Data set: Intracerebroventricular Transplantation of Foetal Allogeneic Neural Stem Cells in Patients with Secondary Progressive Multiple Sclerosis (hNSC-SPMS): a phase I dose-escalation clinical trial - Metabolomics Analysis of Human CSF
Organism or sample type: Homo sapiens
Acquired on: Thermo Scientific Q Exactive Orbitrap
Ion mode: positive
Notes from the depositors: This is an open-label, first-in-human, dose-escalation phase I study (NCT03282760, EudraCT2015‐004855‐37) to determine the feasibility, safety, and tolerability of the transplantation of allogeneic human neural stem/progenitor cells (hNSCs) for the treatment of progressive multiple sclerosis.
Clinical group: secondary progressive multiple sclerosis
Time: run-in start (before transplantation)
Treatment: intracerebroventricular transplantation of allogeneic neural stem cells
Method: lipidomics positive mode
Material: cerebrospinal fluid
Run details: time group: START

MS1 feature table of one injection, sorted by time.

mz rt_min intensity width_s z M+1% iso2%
263.9851 1.00 1.9e4 16 - - -
211.1692 1.00 1.6e4 9 - - -
160.0454 1.02 4.1e4 39 - - -
199.0753 1.02 3.4e4 23 - - -
457.1982 1.02 2.0e4 10 - - -
139.0179 1.02 1.7e4 13 - - -
424.2174 1.02 1.7e4 10 - - -
413.0729 1.04 1.9e5 14 1 35 19
389.0152 1.04 6.6e4 37 - - -
429.0470 1.04 6.5e4 13 - - -
202.1287 1.04 4.1e4 63 - - -
202.0559 1.04 4.0e4 37 - - -
521.1835 1.04 2.3e4 18 - - -
186.1488 1.04 1.9e4 33 - - -
183.1128 1.04 1.7e4 13 - - -
186.1125 1.04 1.6e4 13 - - -
325.0231 1.07 3.7e4 36 - - -
487.2801 1.07 2.7e4 12 - - -
379.1303 1.07 2.4e4 19 - - -
262.1495 1.07 2.3e4 17 - - -
146.1539 1.07 1.9e4 22 - - -
487.0918 1.09 1.4e5 7 1 48 19
297.2036 1.09 9.2e4 5 - - -
503.0656 1.09 8.1e4 7 - - -
465.1100 1.09 5.4e4 5 - - -
448.0991 1.09 4.5e4 10 - - -
290.2687 1.09 3.2e4 19 - - -
381.1669 1.09 2.2e4 16 - - -
184.1332 1.09 1.8e4 23 - - -
331.1879 1.11 6.3e4 8 - - -
385.1194 1.11 5.2e4 8 - - -
221.1173 1.11 5.2e4 13 - - -
367.0700 1.11 4.9e4 25 - - -
322.9896 1.11 4.4e4 62 - - -
140.9857 1.11 2.9e4 35 - - -
348.0389 1.11 2.8e4 21 - - -
743.2391 1.11 2.2e4 18 - - -
307.0625 1.11 2.2e4 21 - - -
208.1332 1.11 1.8e4 17 - - -
305.1092 1.11 1.8e4 13 - - -
278.2478 1.13 2.6e4 12 - - -
274.2738 1.15 3.3e4 22 - - -
333.1184 1.17 2.8e5 9 - - -
359.0559 1.17 1.1e5 15 - - -
327.2527 1.17 6.6e4 42 - - -
137.7190 1.17 6.0e4 11 - - -
419.0647 1.17 4.8e4 7 - - -
184.0454 1.17 4.5e4 63 - - -
467.2617 1.17 4.5e4 25 - - -
375.0303 1.17 4.4e4 8 - - -
762.1783 1.17 3.4e4 24 - - -
252.0347 1.19 2.8e5 7 - - -
331.1055 1.19 2.8e5 9 - - -
266.0867 1.19 2.5e5 7 - - -
186.0793 1.19 2.4e5 98 - - -
140.0017 1.19 2.3e5 93 - - -
208.0312 1.19 2.2e5 6 - - -
288.0785 1.19 2.2e5 6 - - -
267.0343 1.19 2.1e5 6 - - -
397.0830 1.19 2.0e5 7 1 36 33
253.0159 1.19 2.0e5 7 - - -
230.9806 1.19 1.9e5 7 - - -
334.1157 1.19 1.8e5 7 - - -
487.0784 1.19 1.6e5 4 - - -
253.9963 1.19 1.4e5 7 - - -
270.0676 1.19 1.4e5 7 - - -
193.0501 1.19 1.4e5 5 - - -
433.0622 1.19 1.4e5 5 - - -
289.0758 1.19 1.3e5 7 - - -
290.0580 1.19 1.1e5 6 - - -
413.0614 1.19 1.0e5 9 - - -
166.0515 1.19 9.9e4 72 - - -
185.0856 1.19 9.0e4 78 - - -
438.6146 1.19 7.8e4 7 - - -
291.0557 1.19 7.7e4 7 - - -
234.0067 1.19 7.6e4 5 - - -
247.0118 1.19 7.5e4 6 - - -
272.0478 1.19 7.0e4 9 - - -
291.0379 1.19 7.0e4 6 - - -
558.1337 1.19 6.5e4 5 - - -
273.0448 1.19 6.3e4 6 - - -
308.1162 1.19 5.8e4 10 - - -
327.1469 1.19 4.2e4 6 - - -
128.1070 1.19 3.6e4 77 - - -
352.3209 1.19 2.9e4 9 - - -
191.0707 1.21 2.8e5 5 - - -
268.9780 1.21 2.8e5 7 - - -
179.8774 1.21 2.7e5 7 - - -
284.0291 1.21 2.5e5 7 - - -
329.1262 1.21 2.5e5 10 1 16 -
286.0990 1.21 2.4e5 7 - - -
265.0892 1.21 2.4e5 7 - - -
415.0873 1.21 2.3e5 6 - - -
152.0235 1.21 2.2e5 5 - - -
266.9979 1.21 2.1e5 6 - - -
343.0889 1.21 2.1e5 9 - - -
153.0032 1.21 2.1e5 5 - - -
194.0298 1.21 2.1e5 5 - - -
192.0911 1.21 1.9e5 6 - - -
287.0966 1.21 1.9e5 7 - - -
192.9795 1.21 1.8e5 6 - - -
303.0549 1.21 1.8e5 6 - - -
373.0810 1.21 1.8e5 10 - - -
251.0029 1.21 1.5e5 6 - - -
170.0341 1.21 1.5e5 6 - - -
177.1257 1.21 1.5e5 7 - - -
153.0208 1.21 1.4e5 5 - - -
254.0139 1.21 1.4e5 7 - - -
417.1237 1.21 1.3e5 9 - - -
308.0253 1.21 1.2e5 7 - - -
268.0885 1.21 1.2e5 7 - - -
171.0313 1.21 9.9e4 6 - - -
449.0496 1.21 9.6e4 7 - - -
208.0396 1.21 9.3e4 6 - - -
194.0473 1.21 9.3e4 6 - - -
298.2739 1.21 8.7e4 9 - - -
396.0696 1.21 8.5e4 5 - - -
271.0652 1.21 8.3e4 7 - - -
235.1176 1.21 8.1e4 5 - - -
134.6396 1.21 7.7e4 6 - - -
265.0179 1.21 7.5e4 5 - - -
237.0791 1.21 7.3e4 9 - - -
193.0162 1.21 7.2e4 6 - - -
176.9849 1.21 6.7e4 6 - - -
125.1002 1.21 5.8e4 6 - - -
178.4756 1.21 5.7e4 5 - - -
345.0670 1.21 5.6e4 7 - - -
670.2174 1.21 5.4e4 45 - - -
345.1021 1.21 5.4e4 5 - - -
168.1020 1.21 4.8e4 66 - - -
286.0089 1.21 4.6e4 7 - - -
515.0657 1.21 3.9e4 6 - - -
485.2726 1.21 2.8e4 42 - - -
435.0547 1.23 2.6e5 4 - - -
361.0073 1.23 1.4e5 4 - - -
320.2559 1.23 1.1e5 7 - - -
431.3475 1.23 1.0e5 11 - - -
455.2532 1.23 8.5e4 7 - - -
382.0436 1.23 8.3e4 4 - - -
533.1383 1.23 8.2e4 4 - - -
397.2006 1.23 7.2e4 7 - - -
596.2020 1.23 6.2e4 42 - - -
356.3267 1.23 6.2e4 7 - - -
489.0576 1.23 5.4e4 5 - - -
333.0847 1.23 5.1e4 9 - - -
383.0470 1.23 4.7e4 34 - - -
227.2000 1.23 4.5e4 9 - - -
288.2530 1.23 4.1e4 15 - - -
166.0543 1.23 3.8e4 59 - - -
596.2230 1.23 3.5e4 25 - - -
158.1175 1.23 3.4e4 57 - - -
186.0857 1.23 3.3e4 31 - - -
243.1188 1.23 3.1e4 43 - - -
156.1019 1.23 2.9e4 58 - - -
612.1641 1.23 2.8e4 52 - - -
373.2944 1.26 2.5e5 8 - - -
411.2500 1.26 1.5e5 6 - - -
390.3209 1.26 1.5e5 6 - - -
397.2924 1.26 1.2e5 8 - - -
342.0711 1.26 5.4e4 47 - - -
264.1716 1.26 4.4e4 43 - - -
200.0229 1.26 3.9e4 56 - - -
642.2095 1.26 3.5e4 16 - - -
281.2472 1.26 2.9e4 8 - - -
226.1090 1.28 5.2e4 18 - - -
241.2160 1.28 3.1e4 59 - - -
210.1200 1.28 3.0e4 14 - - -
269.2472 1.30 5.0e4 41 - - -
248.0047 1.30 3.4e4 15 - - -
188.1756 1.30 2.7e4 11 - - -
241.0858 1.32 1.7e5 65 - - -
170.1174 1.32 9.3e4 163 - - -
389.0155 1.32 4.6e4 15 - - -
199.0753 1.32 3.0e4 10 - - -
319.0548 1.32 2.4e4 9 - - -
486.9959 1.32 2.1e4 9 - - -
632.1904 1.34 5.1e4 64 - - -
313.1433 1.34 4.6e4 32 - - -
249.1846 1.34 4.4e4 16 - - -
597.2002 1.34 3.7e4 59 - - -
200.9965 1.34 3.6e4 42 - - -
279.1478 1.34 3.2e4 13 - - -
187.1440 1.34 3.1e4 58 - - -
182.0316 1.34 2.8e4 10 - - -
540.1471 1.34 2.0e4 8 - - -
335.1251 1.36 5.1e4 16 - - -
183.0114 1.36 2.4e4 9 - - -
347.1209 1.36 2.0e4 6 - - -
296.2583 1.38 1.8e5 11 1 16 -
496.3392 1.38 1.7e5 6 - - -
486.0944 1.38 9.7e4 8 - - -
200.2008 1.38 6.4e4 9 - - -
228.2320 1.38 5.5e4 8 - - -
426.3684 1.38 4.1e4 23 - - -
201.0627 1.38 4.0e4 15 - - -
179.0762 1.38 3.7e4 15 - - -
274.2737 1.38 3.7e4 15 - - -
221.0869 1.38 3.3e4 16 - - -
361.1014 1.38 3.1e4 15 - - -
204.9932 1.38 3.1e4 15 - - -
239.1487 1.38 2.9e4 14 - - -
431.0035 1.38 2.9e4 11 - - -
148.1331 1.38 2.4e4 10 - - -
157.0970 1.38 2.3e4 8 - - -
218.0325 1.38 2.1e4 9 - - -
301.1405 1.40 1.3e5 13 - - -
279.1589 1.40 1.2e5 18 - - -
251.1637 1.40 7.9e4 34 - - -
209.0808 1.40 5.6e4 14 - - -
354.3109 1.40 5.6e4 10 - - -
160.0453 1.40 3.0e4 13 - - -
198.9889 1.40 2.9e4 9 - - -
267.1715 1.40 2.9e4 6 - - -
539.1279 1.42 1.0e5 5 - - -
345.1240 1.42 8.5e4 78 - - -
205.0858 1.42 8.2e4 20 - - -
350.3051 1.42 6.7e4 15 - - -
479.3193 1.42 5.3e4 44 - - -
404.9926 1.42 4.6e4 19 - - -
260.0802 1.42 3.0e4 55 - - -
561.1099 1.45 2.0e5 6 1 48 -
522.3549 1.45 1.5e5 8 - - -
577.0837 1.45 1.1e5 6 - - -
326.0932 1.45 8.1e4 61 - - -
278.2476 1.45 5.7e4 11 - - -
705.2107 1.45 3.8e4 16 - - -
218.1063 1.45 3.7e4 13 - - -
271.2263 1.45 3.2e4 13 - - -
305.1092 1.45 3.0e4 13 - - -
262.1495 1.45 3.0e4 14 - - -
334.3102 1.45 2.6e4 5 - - -
521.1178 1.47 2.0e5 6 1 37 -
447.0988 1.47 1.6e5 10 1 38 -
487.0925 1.47 1.4e5 9 1 41 -
597.1804 1.47 1.4e5 5 1 52 -
465.1096 1.47 6.1e4 8 - - -
263.1337 1.47 4.9e4 52 - - -
461.2893 1.47 4.8e4 25 - - -
399.1772 1.47 4.7e4 6 - - -
503.0658 1.47 4.5e4 9 - - -
447.1647 1.47 3.9e4 14 - - -
482.4049 1.47 3.5e4 6 - - -
297.2422 1.47 3.0e4 14 - - -
206.1749 1.47 2.6e4 13 - - -
405.1062 1.49 2.7e5 4 - - -
303.2525 1.49 1.8e5 5 - - -
618.1002 1.49 1.7e5 6 1 52 40
385.2429 1.49 1.7e5 5 - - -
482.1357 1.49 4.0e4 5 - - -
437.2725 1.49 3.8e4 16 - - -
376.3181 1.51 1.6e5 5 - - -
199.0010 1.51 8.1e4 84 - - -
265.1677 1.51 3.5e4 16 - - -
526.3159 1.53 8.7e4 42 - - -
704.2113 1.53 8.2e4 90 - - -
392.2870 1.53 6.1e4 30 - - -
265.0888 1.55 2.7e5 9 - - -
243.0707 1.55 2.6e5 4 - - -
133.0127 1.55 2.4e5 5 - - -
545.1199 1.55 2.2e5 5 - - -
230.9805 1.55 2.1e5 10 - - -
308.0254 1.55 2.0e5 9 - - -
161.0657 1.55 1.8e5 98 - - -
193.0500 1.55 1.7e5 10 - - -
271.0654 1.55 1.5e5 9 - - -
270.0680 1.55 1.5e5 9 - - -
269.9773 1.55 1.4e5 5 - - -
361.0248 1.55 1.3e5 12 - - -
438.6146 1.55 1.3e5 7 - - -
339.2886 1.55 1.2e5 16 - - -
462.8578 1.55 1.1e5 5 - - -
248.9872 1.55 1.0e5 15 - - -
143.0550 1.55 7.9e4 76 - - -
526.4310 1.55 7.6e4 7 - - -
415.0710 1.55 6.2e4 7 - - -
177.1018 1.55 5.9e4 7 - - -
303.0546 1.57 2.8e5 7 - - -
287.0965 1.57 2.7e5 9 - - -
192.9795 1.57 2.6e5 7 - - -
359.0622 1.57 2.5e5 10 - - -
170.0339 1.57 2.4e5 6 - - -
153.0032 1.57 2.3e5 9 - - -
194.0297 1.57 2.2e5 7 - - -
177.1256 1.57 2.1e5 9 - - -
125.1004 1.57 1.9e5 9 - - -
253.9962 1.57 1.6e5 9 - - -
265.0178 1.57 1.6e5 6 - - -
208.0396 1.57 1.4e5 6 - - -
134.6396 1.57 1.4e5 9 - - -
295.1750 1.57 1.2e5 10 - - -
345.1018 1.57 1.1e5 9 - - -
254.0138 1.57 1.1e5 9 - - -
178.4756 1.57 1.0e5 6 - - -
291.0377 1.57 1.0e5 9 - - -
194.0703 1.57 9.9e4 7 - - -
286.0088 1.57 9.7e4 11 - - -
344.0876 1.57 9.7e4 11 - - -
291.0556 1.57 9.2e4 12 - - -
206.0443 1.57 8.8e4 6 - - -
272.0475 1.57 8.6e4 9 - - -
339.0924 1.57 8.3e4 6 - - -
140.9855 1.57 6.7e4 25 - - -
273.0269 1.57 6.7e4 7 - - -
171.1490 1.57 6.6e4 82 - - -
175.0395 1.57 5.7e4 5 - - -
134.0211 1.57 5.6e4 5 - - -
357.2995 1.59 2.7e5 14 1 30 -
331.1053 1.59 2.7e5 12 - - -
253.0159 1.59 2.0e5 9 - - -
185.0821 1.59 1.8e5 97 - - -
288.0784 1.59 1.8e5 9 - - -
289.0756 1.59 1.4e5 9 - - -
374.3015 1.59 1.2e5 9 - - -
345.0668 1.59 1.1e5 9 - - -
255.1075 1.59 1.0e5 16 - - -
235.1175 1.59 1.0e5 7 - - -
436.1658 1.59 1.0e5 17 - - -
247.0116 1.59 1.0e5 11 - - -
234.0066 1.59 9.9e4 7 - - -
290.0581 1.59 9.1e4 12 - - -
273.0446 1.59 7.5e4 11 - - -
308.1156 1.59 6.7e4 6 - - -
195.0677 1.59 6.5e4 5 - - -
449.0495 1.59 6.2e4 12 - - -
449.0961 1.59 5.8e4 26 - - -
525.1779 1.59 5.7e4 9 - - -
325.0225 1.59 5.2e4 28 - - -
327.1468 1.59 5.2e4 11 - - -
158.9723 1.59 4.8e4 42 - - -
410.3736 1.61 2.6e5 7 1 25 -
357.0497 1.61 2.5e5 17 1 24 20
263.2365 1.61 1.9e5 7 - - -
252.1480 1.61 1.5e5 11 - - -
397.2924 1.61 1.1e5 16 - - -
448.1844 1.61 5.6e4 7 - - -
338.3412 1.61 5.1e4 11 - - -
158.0488 1.61 5.0e4 70 - - -
449.0785 1.63 2.8e5 9 1 37 -
373.2941 1.63 2.7e5 12 - - -
361.0070 1.63 1.5e5 9 - - -
382.0435 1.63 1.3e5 11 - - -
427.1057 1.63 1.2e5 4 - - -
401.0749 1.63 1.2e5 12 - - -
298.2736 1.63 1.2e5 10 - - -
471.0598 1.63 1.0e5 10 - - -
431.3475 1.63 9.6e4 16 - - -
356.3269 1.63 9.5e4 10 - - -
411.2500 1.63 7.3e4 5 - - -
326.9651 1.63 7.3e4 5 - - -
489.0579 1.63 6.8e4 9 - - -
437.2721 1.63 4.5e4 12 - - -
589.3265 1.65 1.9e5 6 - - -
390.3205 1.65 1.8e5 9 - - -
167.0482 1.65 8.8e4 12 - - -
354.2844 1.65 7.9e4 82 - - -
632.1915 1.65 4.9e4 5 - - -
195.1226 1.67 6.1e4 78 - - -
146.1174 1.67 3.7e4 7 - - -
524.3709 1.69 8.9e4 5 - - -
186.9952 1.69 4.4e4 7 - - -
239.1487 1.69 3.9e4 6 - - -
387.3099 1.71 1.9e5 5 - - -
595.1361 1.71 1.6e5 6 - - -
613.1460 1.71 9.4e4 5 - - -
344.9846 1.71 5.5e4 7 - - -
284.2945 1.71 5.0e4 9 - - -
263.1336 1.71 4.6e4 16 - - -
204.0898 1.71 4.0e4 9 - - -
218.1063 1.71 3.5e4 5 - - -
635.1281 1.73 2.2e5 6 1 54 40
447.0996 1.73 1.6e5 11 1 40 -
542.1027 1.73 1.0e5 7 - - -
669.2203 1.73 9.0e4 76 - - -
299.2575 1.73 6.2e4 25 - - -
206.0273 1.73 3.7e4 10 - - -
424.3633 1.73 3.7e4 7 - - -
341.3049 1.76 8.2e4 9 - - -
297.2782 1.76 5.7e4 5 - - -
468.3890 1.76 4.6e4 12 - - -
367.0701 1.76 4.2e4 6 - - -
210.1202 1.76 4.1e4 5 - - -
303.0772 1.76 3.7e4 9 - - -
202.1286 1.76 3.2e4 10 - - -
496.3397 1.78 2.5e5 6 - - -
561.1104 1.78 1.3e5 4 - - -
598.1805 1.78 6.8e4 5 - - -
279.1478 1.78 4.4e4 10 - - -
146.1538 1.78 3.7e4 11 - - -
435.2563 1.80 2.8e5 5 - - -
369.2397 1.80 2.4e5 5 - - -
521.1172 1.80 2.3e5 14 1 42 -
265.2523 1.80 2.0e5 6 - - -
483.2722 1.80 1.2e5 9 - - -
228.2319 1.80 7.8e4 12 - - -
239.2365 1.82 1.4e5 5 - - -
372.2999 1.82 1.3e5 9 - - -
248.9877 1.82 1.2e5 12 - - -
286.0090 1.82 9.9e4 15 - - -
198.2043 1.82 6.1e4 27 - - -
195.0874 1.82 4.0e4 15 - - -
